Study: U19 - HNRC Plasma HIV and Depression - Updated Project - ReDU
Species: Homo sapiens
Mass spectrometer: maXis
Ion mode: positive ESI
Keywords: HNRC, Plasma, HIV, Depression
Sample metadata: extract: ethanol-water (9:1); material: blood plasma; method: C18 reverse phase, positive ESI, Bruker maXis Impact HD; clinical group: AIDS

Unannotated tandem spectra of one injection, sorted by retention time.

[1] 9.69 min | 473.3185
{"Mz": [418.2588,417.2536,363.1961,362.1966,361.1931,306.1353,305.1311,249.0665],
 "RelativeIntensity": [66,157,45,290,999,172,478,220]}

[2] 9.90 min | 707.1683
{"Mz": [707.1686,665.5240,359.0656,357.0674,356.0741,355.0706,300.0617,299.0659,286.0082,281.0477,268.9980,225.0590,223.0627,184.0715,151.0414,123.0402],
 "RelativeIntensity": [999,22,22,71,50,91,23,39,55,28,23,30,39,24,22,26]}

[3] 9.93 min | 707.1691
{"Mz": [707.1686,431.0866,430.0900,373.0986,371.1035,361.0269,360.0271,359.0286,358.0700,357.0675,356.0680,355.0692,301.0621,300.0599,299.0635,287.0081,286.0094,285.0080,225.0618,224.0661,223.0654,149.0460],
 "RelativeIntensity": [999,33,20,38,20,48,23,36,25,90,65,75,46,16,47,18,17,16,33,21,60,24]}

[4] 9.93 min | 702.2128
{"Mz": [445.1218,430.0902,429.0885,371.1005,361.0295,360.0288,359.0285,357.0678,356.0707,355.0707,341.0174,301.0607,300.0632,299.0627,297.0818,286.0099,285.0103,281.0511,225.0437,224.0647,223.0641,167.0554],
 "RelativeIntensity": [77,103,209,272,90,137,412,212,410,999,189,102,111,468,101,100,251,170,171,117,383,94]}

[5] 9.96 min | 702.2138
{"Mz": [430.0888,429.0884,373.0950,372.1020,371.1018,361.0298,360.0275,359.0289,357.0688,356.0723,355.0703,341.0181,300.0631,299.0621,285.0104,281.0527,266.9983,225.0441,224.0630,223.0650,149.0432,73.0485],
 "RelativeIntensity": [91,223,94,106,235,92,165,414,181,361,999,130,104,372,299,155,78,169,93,447,76,126]}

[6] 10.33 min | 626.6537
{"Mz": [625.0345,624.0314,623.0315,622.0210,560.0204,559.0256,542.0103,541.0087,478.9964,477.9902,477.0042,457.9911,456.9876,355.0687,223.0626],
 "RelativeIntensity": [116,999,985,55,62,42,89,141,52,61,44,40,40,66,40]}

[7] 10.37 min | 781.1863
{"Mz": [781.1887,431.0861,373.1003,372.1036,371.1038,361.0256,360.0309,359.0277,358.0669,357.0699,356.0705,355.0703,301.0603,300.0620,299.0620,286.0092,285.0135,284.8115,281.0527,225.0572,224.0668,223.0640],
 "RelativeIntensity": [999,35,34,46,32,45,29,58,41,127,113,108,40,39,80,32,33,25,29,38,23,48]}

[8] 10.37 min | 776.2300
{"Mz": [445.1195,430.0909,429.0912,372.1010,371.1011,361.0292,360.0262,359.0291,357.0678,356.0702,355.0707,341.0178,300.0634,299.0622,297.0833,285.0089,281.0515,267.0004,225.0455,223.0647,167.0562,149.0466],
 "RelativeIntensity": [103,71,181,117,375,80,103,388,190,328,999,87,90,435,86,174,149,72,80,313,93,75]}

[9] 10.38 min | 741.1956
{"Mz": [429.0879,417.0363,415.0336,361.0279,360.0305,359.0307,355.0685,344.9774,341.0201,301.0633,300.0632,299.0624,285.0109,283.0466,282.0511,281.0518,239.0954,225.0420,221.0846,167.0568,149.0446,147.0660],
 "RelativeIntensity": [158,127,225,128,264,477,256,170,205,222,255,999,130,107,125,429,350,138,165,265,307,104]}

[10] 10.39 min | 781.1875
{"Mz": [781.1868,431.0914,430.0879,429.0874,373.0974,372.0982,371.0998,361.0267,360.0276,359.0299,358.0678,357.0693,356.0696,355.0696,301.0580,300.0652,299.0628,287.0071,286.0102,285.0113,224.0644,223.0646],
 "RelativeIntensity": [999,43,36,29,48,37,50,61,41,62,37,155,82,163,35,58,87,41,33,52,37,70]}

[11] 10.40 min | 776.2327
{"Mz": [445.1208,430.0898,429.0899,373.0916,372.1028,371.1006,360.0268,359.0284,357.0681,356.0707,355.0697,341.0173,300.0620,299.0620,297.0836,285.0095,281.0507,266.9997,225.0444,223.0650,167.0547,149.0452],
 "RelativeIntensity": [89,75,234,63,88,315,86,375,194,362,999,134,85,438,68,184,170,97,99,248,69,80]}

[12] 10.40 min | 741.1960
{"Mz": [429.0881,416.0424,415.0372,361.0296,360.0308,359.0286,356.0706,355.0698,344.9756,341.0170,301.0623,300.0629,299.0614,285.0090,282.0526,281.0511,239.0955,225.0429,167.0546,164.9212,149.0453,147.0659],
 "RelativeIntensity": [129,102,278,106,144,492,139,180,251,197,139,246,999,105,119,422,249,216,321,154,294,129]}

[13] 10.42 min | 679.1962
{"Mz": [677.4626,511.2840,264.8463,205.0467,142.9390,80.9488],
 "RelativeIntensity": [63,115,257,44,999,80]}

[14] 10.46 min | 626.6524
{"Mz": [625.0352,624.0341,623.0318,559.0189,542.0190,541.0087,540.0043,479.9998,478.9882,477.9913,476.9985,291.9420,289.9467,223.0601,190.9008,164.9231],
 "RelativeIntensity": [119,955,999,50,93,222,49,50,53,41,98,56,75,42,91,84]}

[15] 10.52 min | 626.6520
{"Mz": [625.0338,624.0347,623.0316,622.0308,559.0223,542.0125,541.0081,540.0053,477.9965,456.9930,455.9926,355.0720,190.9005],
 "RelativeIntensity": [101,777,999,59,71,82,114,55,54,41,43,42,78]}

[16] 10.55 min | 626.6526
{"Mz": [625.0355,624.0343,623.0316,622.0223,559.0266,558.0233,543.0159,542.0280,541.0066,540.0034,478.9928,477.0031,457.9967,394.9763,393.9684,355.0687,292.9402,288.9492,223.0634,190.9016],
 "RelativeIntensity": [147,999,935,54,57,42,40,62,132,48,60,46,53,95,55,60,44,51,62,83]}

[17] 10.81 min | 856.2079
{"Mz": [856.2045,447.1190,432.0869,431.0885,430.0882,374.0987,373.0989,372.0997,371.1000,361.0296,360.0282,359.0272,358.0697,357.0673,356.0717,355.0709,301.0606,300.0636,299.0642,287.0066,285.0097,223.0652],
 "RelativeIntensity": [999,73,119,145,103,83,156,119,88,189,74,127,197,426,304,476,114,124,198,87,113,168]}

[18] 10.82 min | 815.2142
{"Mz": [418.9958,416.0377,415.0337,359.0273,357.0704,356.0706,355.0700,341.0210,301.0625,300.0624,299.0630,285.0084,281.0525,266.9995,239.0943,225.0446,222.0850,221.0854,167.0550,149.0456,147.0643,73.0485],
 "RelativeIntensity": [77,94,178,223,154,366,999,84,83,174,475,200,286,119,350,140,89,141,141,186,121,106]}

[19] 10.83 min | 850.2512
{"Mz": [445.1204,430.0899,429.0885,373.0926,372.1027,371.1016,361.0255,360.0297,359.0295,357.0663,356.0709,355.0701,341.0185,300.0634,299.0624,297.0836,285.0100,281.0521,225.0448,224.0649,223.0640,167.0556],
 "RelativeIntensity": [121,87,238,85,118,328,66,107,315,194,352,999,112,85,319,89,186,122,64,53,248,54]}

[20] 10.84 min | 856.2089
{"Mz": [856.2066,447.1190,432.0847,431.0879,373.0984,372.1029,371.1011,361.0250,360.0294,359.0682,359.0318,358.0672,357.0684,356.0711,355.0708,343.0150,301.0599,300.0645,299.0625,285.0117,223.0651,149.0456],
 "RelativeIntensity": [999,90,83,165,203,151,84,142,115,106,122,255,427,409,458,88,180,119,193,153,126,85]}

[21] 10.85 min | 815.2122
{"Mz": [429.0910,420.0055,415.0371,359.0306,357.0639,356.0726,355.0688,346.9712,301.0609,300.0616,299.0618,287.0110,285.0107,281.0527,266.9955,239.0945,225.0431,221.0842,167.0568,150.0456,149.0453,147.0686],
 "RelativeIntensity": [70,66,79,185,105,194,999,73,162,244,463,75,186,234,70,471,173,235,97,65,154,73]}

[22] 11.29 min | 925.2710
{"Mz": [446.1233,445.1190,431.0879,430.0901,429.0905,373.0959,372.1023,371.1007,361.0268,360.0259,359.0294,357.0699,356.0712,355.0706,341.0188,300.0659,299.0628,297.0833,285.0110,281.0496,223.0652,149.0443],
 "RelativeIntensity": [61,112,98,146,271,90,135,330,90,114,393,210,328,999,96,89,308,82,170,107,162,75]}

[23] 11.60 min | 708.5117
{"Mz": [705.5388,665.4617,664.4551,663.4553,608.3964,607.3900,607.2919,553.3316,552.3326,551.3303,497.2764,496.2664,495.2665,439.2038,237.1100,189.0170],
 "RelativeIntensity": [59,114,493,837,560,860,47,62,250,999,50,341,663,183,78,47]}

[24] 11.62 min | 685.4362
{"Mz": [685.5676,685.4354],
 "RelativeIntensity": [5,999]}

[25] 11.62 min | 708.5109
{"Mz": [665.4545,664.4570,663.4526,609.3986,608.3994,607.3909,553.3316,552.3311,551.3276,497.2773,496.2728,495.2673,439.2032],
 "RelativeIntensity": [61,460,873,67,387,999,112,287,873,59,244,829,65]}

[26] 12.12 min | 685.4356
{"Mz": [685.4372,683.6396,295.1143,237.1082,226.9511,217.0432,216.9196,193.0865,179.0694,175.0344,158.9639,132.9866,123.0391],
 "RelativeIntensity": [999,43,47,46,68,36,72,35,38,52,111,45,39]}

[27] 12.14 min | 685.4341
{"Mz": [685.4349,683.6422,683.4329,682.3624,372.9918,273.0202,226.9511,225.0741,216.9221,209.0773,193.0846,175.0316,161.0177],
 "RelativeIntensity": [999,42,47,41,38,36,41,36,68,42,36,43,36]}

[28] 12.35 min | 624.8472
{"Mz": [623.0314,622.0287,558.0167,540.0052],
 "RelativeIntensity": [181,999,42,117]}

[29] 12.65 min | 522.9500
{"Mz": [521.2911,521.2534,216.9235,205.0460,188.0315,184.9812,175.0385,162.0498,158.9641,135.0033,132.9919,90.9783],
 "RelativeIntensity": [620,446,766,553,490,761,432,422,669,470,378,999]}

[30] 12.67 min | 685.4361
{"Mz": [685.4382,683.4177,226.9515,204.0604,184.9820,176.0671,158.9657,156.9903,123.0433,90.9767],
 "RelativeIntensity": [999,51,106,53,59,55,54,41,57,127]}
